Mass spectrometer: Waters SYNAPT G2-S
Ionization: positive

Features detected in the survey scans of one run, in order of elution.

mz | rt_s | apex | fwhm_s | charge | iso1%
295.196 | 623 | 1.6e2 | 10 | - | -
339.251 | 624 | 3.8e2 | 10 | - | -
764.380 | 624 | 3.2e2 | 6 | - | -
364.968 | 624 | 3.1e2 | 6 | - | -
312.324 | 624 | 2.7e2 | 14 | - | -
371.189 | 624 | 2.7e2 | 15 | - | -
233.150 | 624 | 2.3e2 | 14 | - | -
281.097 | 624 | 2.0e2 | 13 | - | -
190.927 | 624 | 1.8e2 | 11 | - | -
118.079 | 624 | 1.6e2 | 14 | - | -
189.086 | 624 | 1.2e2 | 16 | - | -
277.177 | 626 | 4.5e2 | 10 | - | -
179.102 | 626 | 3.3e2 | 10 | - | -
175.143 | 626 | 3.2e2 | 41 | - | -
616.483 | 626 | 3.0e2 | 9 | - | -
195.134 | 626 | 2.9e2 | 37 | - | -
267.192 | 626 | 2.7e2 | 46 | - | -
301.177 | 626 | 2.4e2 | 15 | - | -
331.212 | 626 | 1.7e2 | 24 | - | -
203.102 | 626 | 1.7e2 | 13 | - | -
381.185 | 628 | 4.2e2 | 22 | - | -
281.173 | 628 | 2.6e2 | 13 | - | -
305.152 | 628 | 2.1e2 | 24 | - | -
356.299 | 628 | 1.8e2 | 7 | - | -
131.079 | 628 | 1.7e2 | 11 | - | -
297.215 | 628 | 1.6e2 | 16 | - | -
223.166 | 629 | 3.8e2 | 16 | - | -
361.180 | 629 | 3.7e2 | 12 | - | -
579.879 | 629 | 3.7e2 | 9 | - | -
303.157 | 629 | 3.4e2 | 9 | - | -
327.252 | 629 | 1.8e2 | 13 | - | -
125.077 | 629 | 1.3e2 | 13 | - | -
213.141 | 631 | 3.3e2 | 12 | - | -
122.957 | 631 | 3.2e2 | 36 | - | -
170.091 | 631 | 3.0e2 | 31 | - | -
192.139 | 631 | 2.5e2 | 11 | - | -
263.164 | 631 | 2.5e2 | 17 | - | -
158.091 | 631 | 2.2e2 | 9 | - | -
147.111 | 631 | 1.8e2 | 26 | - | -
553.198 | 632 | 4.3e2 | 9 | - | -
197.124 | 632 | 3.7e2 | 16 | - | -
233.075 | 632 | 3.1e2 | 23 | - | -
97.984 | 632 | 2.3e2 | 20 | - | -
227.089 | 632 | 2.2e2 | 21 | - | -
193.097 | 632 | 1.9e2 | 9 | - | -
225.909 | 632 | 1.8e2 | 11 | - | -
352.197 | 632 | 1.6e2 | 12 | - | -
101.993 | 634 | 4.4e2 | 6 | - | -
623.407 | 634 | 3.4e2 | 9 | - | -
143.974 | 634 | 3.3e2 | 15 | - | -
755.236 | 634 | 2.9e2 | 17 | - | -
271.190 | 634 | 2.6e2 | 13 | - | -
163.032 | 634 | 2.5e2 | 11 | - | -
185.149 | 634 | 2.0e2 | 11 | - | -
167.013 | 634 | 2.0e2 | 22 | - | -
785.316 | 634 | 2.0e2 | 7 | - | -
579.383 | 635 | 4.0e2 | 9 | - | -
221.148 | 635 | 4.0e2 | 48 | - | -
311.183 | 635 | 3.5e2 | 9 | - | -
295.190 | 635 | 2.8e2 | 36 | - | -
316.286 | 635 | 2.5e2 | 5 | - | -
367.268 | 635 | 2.4e2 | 23 | - | -
513.337 | 636 | 4.3e2 | 8 | - | -
327.199 | 636 | 3.4e2 | 28 | - | -
307.133 | 636 | 2.6e2 | 12 | - | -
167.138 | 636 | 2.3e2 | 22 | - | -
151.106 | 636 | 1.7e2 | 16 | - | -
339.164 | 636 | 1.6e2 | 9 | - | -
783.293 | 636 | 1.6e2 | 8 | - | -
140.955 | 636 | 1.3e2 | 17 | - | -
199.177 | 637 | 3.0e2 | 25 | - | -
358.177 | 637 | 2.5e2 | 25 | - | -
293.110 | 637 | 2.4e2 | 16 | - | -
323.148 | 637 | 2.4e2 | 15 | - | -
240.092 | 637 | 2.3e2 | 6 | - | -
387.199 | 637 | 2.3e2 | 4 | - | -
114.964 | 637 | 1.8e2 | 13 | - | -
840.324 | 637 | 1.6e2 | 15 | - | -
113.052 | 637 | 1.6e2 | 13 | - | -
291.157 | 638 | 3.5e2 | 7 | - | -
91.048 | 638 | 2.7e2 | 4 | - | -
271.263 | 638 | 2.6e2 | 12 | - | -
114.958 | 638 | 2.2e2 | 24 | - | -
173.090 | 638 | 2.1e2 | 16 | - | -
303.121 | 639 | 3.4e2 | 8 | - | -
213.107 | 639 | 2.8e2 | 14 | - | -
115.973 | 639 | 2.4e2 | 15 | - | -
230.245 | 639 | 2.3e2 | 11 | - | -
267.157 | 640 | 4.0e2 | 11 | - | -
327.231 | 640 | 3.5e2 | 11 | - | -
255.229 | 640 | 2.5e2 | 10 | - | -
142.981 | 640 | 2.4e2 | 44 | - | -
245.877 | 640 | 2.4e2 | 40 | - | -
251.198 | 640 | 2.3e2 | 8 | - | -
341.196 | 640 | 1.6e2 | 11 | - | -
110.064 | 642 | 3.5e2 | 22 | - | -
189.159 | 642 | 3.1e2 | 13 | - | -
384.316 | 642 | 2.8e2 | 12 | - | -
230.886 | 642 | 2.7e2 | 70 | - | -
187.122 | 642 | 2.3e2 | 19 | - | -
163.071 | 642 | 1.8e2 | 13 | - | -
397.194 | 642 | 1.3e2 | 11 | - | -
126.953 | 645 | 3.3e2 | 32 | - | -
251.161 | 645 | 2.2e2 | 10 | - | -
131.079 | 645 | 1.7e2 | 10 | - | -
121.094 | 646 | 3.5e2 | 11 | - | -
179.138 | 646 | 2.5e2 | 24 | - | -
242.885 | 646 | 2.3e2 | 14 | - | -
214.916 | 646 | 2.2e2 | 24 | - | -
187.143 | 646 | 1.6e2 | 13 | - | -
373.197 | 646 | 1.4e2 | 12 | - | -
78.992 | 648 | 4.0e2 | 13 | - | -
101.958 | 648 | 3.1e2 | 35 | - | -
125.958 | 648 | 3.1e2 | 19 | - | -
179.030 | 648 | 2.4e2 | 10 | - | -
253.119 | 648 | 2.1e2 | 14 | - | -
342.379 | 648 | 1.8e2 | 11 | - | -
359.173 | 648 | 1.7e2 | 14 | - | -
145.948 | 648 | 1.5e2 | 18 | - | -
271.150 | 648 | 1.4e2 | 6 | - | -
247.167 | 648 | 3.2e2 | 15 | - | -
277.214 | 648 | 2.3e2 | 4 | - | -
321.241 | 648 | 2.1e2 | 15 | - | -
177.159 | 648 | 2.0e2 | 24 | - | -
126.096 | 648 | 1.6e2 | 12 | - | -
104.064 | 648 | 1.3e2 | 20 | - | -
323.186 | 648 | 1.3e2 | 6 | - | -
256.082 | 649 | 4.5e2 | 4 | - | -
309.149 | 649 | 3.3e2 | 17 | - | -
174.144 | 649 | 3.1e2 | 17 | - | -
674.528 | 649 | 2.6e2 | 4 | - | -
398.172 | 649 | 2.6e2 | 21 | - | -
355.213 | 649 | 2.5e2 | 23 | - | -
823.348 | 649 | 2.4e2 | 12 | - | -
183.096 | 649 | 2.0e2 | 11 | - | -
159.108 | 649 | 1.7e2 | 15 | - | -
839.317 | 650 | 2.8e2 | 8 | - | -
197.149 | 650 | 2.1e2 | 30 | - | -
335.198 | 650 | 2.1e2 | 9 | - | -
414.145 | 650 | 1.8e2 | 6 | - | -
460.198 | 650 | 1.4e2 | 19 | - | -
356.302 | 651 | 2.4e2 | 10 | - | -
253.177 | 651 | 2.3e2 | 10 | - | -
398.167 | 651 | 2.1e2 | 23 | - | -
309.207 | 651 | 1.9e2 | 11 | - | -
305.208 | 651 | 1.6e2 | 10 | - | -
146.973 | 651 | 1.1e2 | 8 | - | -
151.091 | 652 | 4.0e2 | 8 | - | -
149.127 | 652 | 4.0e2 | 21 | - | -
153.121 | 652 | 4.0e2 | 15 | - | -
133.095 | 652 | 3.5e2 | 64 | - | -
237.182 | 652 | 3.5e2 | 27 | - | -
112.960 | 652 | 2.8e2 | 22 | - | -
358.173 | 652 | 2.6e2 | 25 | - | -
94.959 | 652 | 2.0e2 | 12 | - | -
227.125 | 652 | 1.8e2 | 14 | - | -
325.236 | 654 | 2.6e2 | 11 | - | -
221.149 | 654 | 2.4e2 | 9 | - | -
175.107 | 654 | 1.8e2 | 19 | - | -
271.259 | 654 | 1.4e2 | 19 | - | -
309.183 | 657 | 3.9e2 | 12 | - | -
111.961 | 657 | 3.2e2 | 22 | - | -
259.165 | 657 | 2.6e2 | 25 | - | -
411.149 | 657 | 2.5e2 | 23 | - | -
109.962 | 657 | 2.3e2 | 53 | - | -
88.995 | 657 | 2.2e2 | 26 | - | -
827.330 | 659 | 3.8e2 | 9 | - | -
284.294 | 659 | 3.2e2 | 22 | - | -
355.208 | 659 | 3.2e2 | 9 | - | -
329.245 | 659 | 2.6e2 | 12 | - | -
469.194 | 659 | 2.0e2 | 15 | - | -
215.138 | 659 | 1.3e2 | 17 | - | -
113.052 | 661 | 3.4e2 | 28 | - | -
197.126 | 661 | 2.3e2 | 14 | - | -
277.216 | 661 | 2.3e2 | 12 | - | -
156.037 | 663 | 3.5e2 | 22 | - | -
339.162 | 663 | 3.5e2 | 18 | - | -
284.236 | 663 | 3.4e2 | 27 | - | -
149.018 | 663 | 3.4e2 | 23 | - | -
237.143 | 663 | 2.4e2 | 14 | - | -
195.117 | 663 | 1.7e2 | 15 | - | -
181.106 | 664 | 2.9e2 | 14 | - | -
339.182 | 664 | 2.8e2 | 9 | - | -
242.882 | 664 | 1.9e2 | 19 | - | -
171.095 | 664 | 1.8e2 | 10 | - | -
295.225 | 666 | 3.7e2 | 12 | - | -
341.202 | 666 | 3.3e2 | 14 | - | -
193.155 | 666 | 3.1e2 | 29 | - | -
122.065 | 666 | 2.6e2 | 12 | - | -
245.151 | 666 | 2.1e2 | 47 | - | -
305.157 | 666 | 1.6e2 | 18 | - | -
145.095 | 666 | 1.6e2 | 12 | - | -
135.074 | 669 | 2.5e2 | 36 | - | -
232.888 | 669 | 2.0e2 | 25 | - | -
200.197 | 669 | 2.0e2 | 14 | - | -
297.217 | 669 | 1.9e2 | 12 | - | -
137.036 | 671 | 4.0e2 | 69 | - | -
322.182 | 673 | 4.6e2 | 28 | - | -
381.228 | 673 | 2.7e2 | 20 | - | -
109.094 | 673 | 2.5e2 | 17 | - | -
221.187 | 673 | 1.5e2 | 13 | - | -
522.265 | 675 | 3.7e2 | 9 | - | -
283.263 | 682 | 4.4e2 | 26 | - | -
138.966 | 682 | 3.5e2 | 47 | - | -
140.988 | 682 | 3.1e2 | 58 | - | -
107.078 | 682 | 2.0e2 | 11 | - | -
436.351 | 684 | 4.0e2 | 17 | - | -
173.076 | 684 | 3.7e2 | 9 | - | -
100.503 | 684 | 3.3e2 | 50 | - | -
411.148 | 684 | 2.0e2 | 24 | - | -
152.111 | 684 | 1.7e2 | 16 | - | -
542.404 | 685 | 4.5e2 | 6 | - | -
126.953 | 685 | 4.2e2 | 32 | - | -
133.057 | 685 | 4.2e2 | 13 | - | -
171.096 | 685 | 3.6e2 | 11 | - | -
428.384 | 685 | 3.4e2 | 8 | - | -
261.109 | 685 | 3.4e2 | 8 | - | -
215.885 | 685 | 2.7e2 | 19 | - | -
237.074 | 685 | 2.5e2 | 17 | - | -
151.105 | 685 | 2.3e2 | 28 | - | -
312.325 | 686 | 4.4e2 | 14 | - | -
365.210 | 686 | 3.6e2 | 36 | - | -
131.080 | 686 | 3.0e2 | 23 | - | -
413.275 | 686 | 2.9e2 | 10 | - | -
279.231 | 686 | 2.9e2 | 14 | - | -
195.025 | 686 | 2.6e2 | 11 | - | -
414.145 | 686 | 2.4e2 | 32 | - | -
221.150 | 686 | 2.2e2 | 15 | - | -
307.186 | 686 | 1.6e2 | 8 | - | -
199.165 | 688 | 4.5e2 | 7 | - | -
126.096 | 688 | 3.3e2 | 13 | - | -
245.877 | 688 | 3.0e2 | 22 | - | -
123.110 | 688 | 3.0e2 | 64 | - | -
83.078 | 688 | 2.1e2 | 15 | - | -
359.244 | 688 | 1.8e2 | 18 | - | -
271.168 | 688 | 1.6e2 | 19 | - | -
295.188 | 690 | 4.1e2 | 17 | - | -
460.203 | 690 | 2.8e2 | 23 | - | -
413.270 | 690 | 2.8e2 | 24 | - | -
184.880 | 690 | 2.8e2 | 20 | - | -
112.959 | 690 | 2.2e2 | 23 | - | -
233.072 | 690 | 2.2e2 | 13 | - | -
505.218 | 690 | 2.1e2 | 13 | - | -
355.286 | 690 | 2.0e2 | 10 | - | -
174.144 | 692 | 3.8e2 | 20 | - | -
284.235 | 692 | 3.7e2 | 28 | - | -
357.242 | 692 | 3.1e2 | 17 | - | -
507.230 | 692 | 2.2e2 | 20 | - | -
275.165 | 692 | 1.6e2 | 12 | - | -
207.114 | 692 | 1.5e2 | 17 | - | -
413.138 | 695 | 4.2e2 | 12 | - | -
309.185 | 695 | 3.0e2 | 21 | - | -
165.108 | 695 | 2.6e2 | 21 | - | -
109.962 | 695 | 2.1e2 | 26 | - | -
149.090 | 695 | 1.9e2 | 21 | - | -
413.223 | 695 | 1.6e2 | 16 | - | -
156.129 | 695 | 1.3e2 | 21 | - | -
301.075 | 697 | 4.4e2 | 50 | - | -
343.227 | 697 | 2.4e2 | 26 | - | -
167.980 | 697 | 2.2e2 | 18 | - | -
125.089 | 697 | 2.0e2 | 20 | - | -
253.214 | 699 | 4.6e2 | 16 | - | -
398.172 | 699 | 4.5e2 | 34 | - | -
359.172 | 699 | 3.7e2 | 19 | - | -
163.143 | 699 | 3.5e2 | 17 | - | -
605.367 | 699 | 3.3e2 | 20 | - | -
135.073 | 699 | 2.9e2 | 21 | - | -
457.280 | 699 | 2.7e2 | 24 | - | -
209.092 | 699 | 2.5e2 | 34 | - | -
132.049 | 699 | 2.4e2 | 26 | - | -
175.108 | 701 | 4.6e2 | 13 | - | -
339.162 | 701 | 4.3e2 | 34 | - | -
312.328 | 701 | 4.2e2 | 15 | - | -
621.345 | 701 | 3.7e2 | 18 | - | -
609.398 | 701 | 3.7e2 | 8 | - | -
217.192 | 701 | 3.2e2 | 43 | - | -
229.193 | 701 | 3.2e2 | 9 | - | -
327.199 | 701 | 2.3e2 | 22 | - | -
88.995 | 701 | 2.2e2 | 34 | - | -
248.862 | 701 | 2.1e2 | 19 | - | -
181.030 | 701 | 1.9e2 | 28 | - | -
587.383 | 703 | 4.4e2 | 15 | - | -
145.095 | 703 | 3.6e2 | 15 | - | -
251.089 | 703 | 3.2e2 | 17 | - | -
250.177 | 703 | 2.9e2 | 18 | - | -
429.244 | 703 | 2.7e2 | 13 | - | -
91.497 | 703 | 2.2e2 | 32 | - | -
243.132 | 703 | 2.1e2 | 19 | - | -
101.957 | 703 | 1.8e2 | 28 | - | -
253.105 | 705 | 4.0e2 | 22 | - | -
135.110 | 705 | 3.6e2 | 83 | - | -
311.199 | 705 | 3.3e2 | 15 | - | -
265.178 | 705 | 3.1e2 | 11 | - | -
277.214 | 705 | 1.8e2 | 22 | - | -
876.562 | 708 | 4.1e2 | 13 | - | -
194.113 | 708 | 3.5e2 | 33 | - | -
282.279 | 708 | 3.2e2 | 15 | - | -
179.030 | 708 | 3.2e2 | 19 | - | -
341.198 | 708 | 3.0e2 | 50 | - | -
241.065 | 708 | 2.2e2 | 13 | - | -
207.170 | 710 | 3.9e2 | 20 | - | -
372.192 | 710 | 3.8e2 | 15 | - | -
77.031 | 710 | 2.7e2 | 18 | - | -
167.013 | 710 | 2.6e2 | 34 | - | -
195.024 | 710 | 2.4e2 | 17 | - | -
175.142 | 710 | 2.1e2 | 28 | - | -
436.211 | 710 | 1.8e2 | 13 | - | -
115.972 | 710 | 1.8e2 | 39 | - | -
425.271 | 712 | 2.1e2 | 11 | - | -
285.297 | 712 | 2.0e2 | 17 | - | -
81.063 | 712 | 2.0e2 | 35 | - | -
309.207 | 714 | 4.3e2 | 13 | - | -
818.397 | 714 | 3.3e2 | 38 | - | -
335.222 | 714 | 2.9e2 | 39 | - | -
203.138 | 714 | 2.7e2 | 21 | - | -
289.215 | 714 | 2.6e2 | 35 | - | -
327.253 | 714 | 2.5e2 | 21 | - | -
261.129 | 714 | 2.4e2 | 20 | - | -
181.140 | 716 | 2.8e2 | 17 | - | -
197.125 | 716 | 2.5e2 | 22 | - | -
253.217 | 716 | 1.8e2 | 11 | - | -
491.225 | 719 | 4.4e2 | 13 | - | -
219.134 | 719 | 4.3e2 | 24 | - | -
179.124 | 719 | 3.9e2 | 20 | - | -
192.121 | 719 | 3.7e2 | 20 | - | -
310.311 | 719 | 3.4e2 | 15 | - | -
211.141 | 719 | 2.3e2 | 17 | - | -
311.292 | 719 | 2.2e2 | 13 | - | -
123.074 | 719 | 2.1e2 | 13 | - | -
132.049 | 721 | 3.2e2 | 23 | - | -
156.128 | 721 | 2.4e2 | 22 | - | -
93.063 | 721 | 1.8e2 | 17 | - | -
179.088 | 721 | 1.8e2 | 15 | - | -
239.234 | 721 | 1.5e2 | 13 | - | -
146.974 | 723 | 2.7e2 | 59 | - | -
114.085 | 723 | 2.5e2 | 42 | - | -
199.175 | 723 | 2.1e2 | 35 | - | -
150.060 | 725 | 2.4e2 | 33 | - | -
273.220 | 725 | 2.3e2 | 24 | - | -
127.080 | 725 | 2.2e2 | 22 | - | -
97.094 | 725 | 2.0e2 | 33 | - | -
158.091 | 727 | 3.4e2 | 23 | - | -
215.886 | 727 | 3.2e2 | 26 | - | -
163.055 | 727 | 2.9e2 | 12 | - | -
121.095 | 727 | 2.7e2 | 67 | - | -
233.187 | 727 | 2.5e2 | 23 | - | -
377.176 | 727 | 2.5e2 | 12 | - | -
205.192 | 727 | 2.4e2 | 15 | - | -
107.079 | 727 | 1.4e2 | 15 | - | -
824.354 | 729 | 3.7e2 | 75 | - | -
91.022 | 729 | 3.5e2 | 9 | - | -
365.211 | 729 | 2.8e2 | 13 | - | -
169.139 | 729 | 2.4e2 | 18 | - | -
309.184 | 729 | 2.3e2 | 23 | - | -
370.221 | 733 | 3.3e2 | 11 | - | -
271.093 | 733 | 2.3e2 | 20 | - | -
785.308 | 735 | 2.8e2 | 33 | - | -
233.148 | 735 | 2.5e2 | 6 | - | -
85.069 | 735 | 2.3e2 | 12 | - | -
357.178 | 735 | 2.0e2 | 16 | - | -
182.185 | 736 | 4.0e2 | 53 | - | -
237.219 | 736 | 4.0e2 | 22 | - | -
162.097 | 736 | 3.2e2 | 20 | - | -
841.322 | 736 | 2.9e2 | 27 | - | -
170.091 | 736 | 2.8e2 | 20 | - | -
523.482 | 736 | 2.1e2 | 18 | - | -
233.073 | 736 | 1.7e2 | 13 | - | -
209.187 | 737 | 4.5e2 | 20 | - | -
311.200 | 737 | 2.8e2 | 22 | - | -
217.117 | 737 | 2.3e2 | 21 | - | -
219.172 | 739 | 3.5e2 | 36 | - | -
819.398 | 739 | 2.9e2 | 16 | - | -
179.058 | 739 | 2.6e2 | 14 | - | -
241.215 | 739 | 2.2e2 | 21 | - | -
241.066 | 739 | 2.0e2 | 17 | - | -
441.328 | 739 | 1.9e2 | 35 | - | -
312.327 | 740 | 3.7e2 | 31 | - | -
556.460 | 740 | 2.8e2 | 23 | - | -
167.982 | 740 | 2.1e2 | 14 | - | -
522.607 | 740 | 1.7e2 | 7 | - | -
284.236 | 742 | 3.3e2 | 28 | - | -
72.930 | 742 | 2.6e2 | 24 | - | -
237.182 | 745 | 2.5e2 | 21 | - | -
720.550 | 745 | 2.2e2 | 12 | - | -
281.100 | 747 | 3.7e2 | 60 | - | -
140.114 | 747 | 3.1e2 | 9 | - | -
81.063 | 747 | 2.3e2 | 13 | - | -
166.129 | 747 | 2.3e2 | 16 | - | -
367.263 | 747 | 2.1e2 | 13 | - | -
129.063 | 747 | 1.8e2 | 14 | - | -
415.258 | 749 | 3.9e2 | 20 | - | -
421.322 | 749 | 3.1e2 | 7 | - | -
435.203 | 749 | 2.6e2 | 15 | - | -
402.365 | 749 | 2.3e2 | 18 | - | -
438.350 | 751 | 3.7e2 | 9 | - | -
247.240 | 751 | 3.5e2 | 7 | - | -
341.197 | 751 | 3.0e2 | 17 | - | -
249.185 | 751 | 2.9e2 | 27 | - | -
931.796 | 751 | 2.7e2 | 12 | - | -
506.195 | 752 | 3.9e2 | 7 | - | -
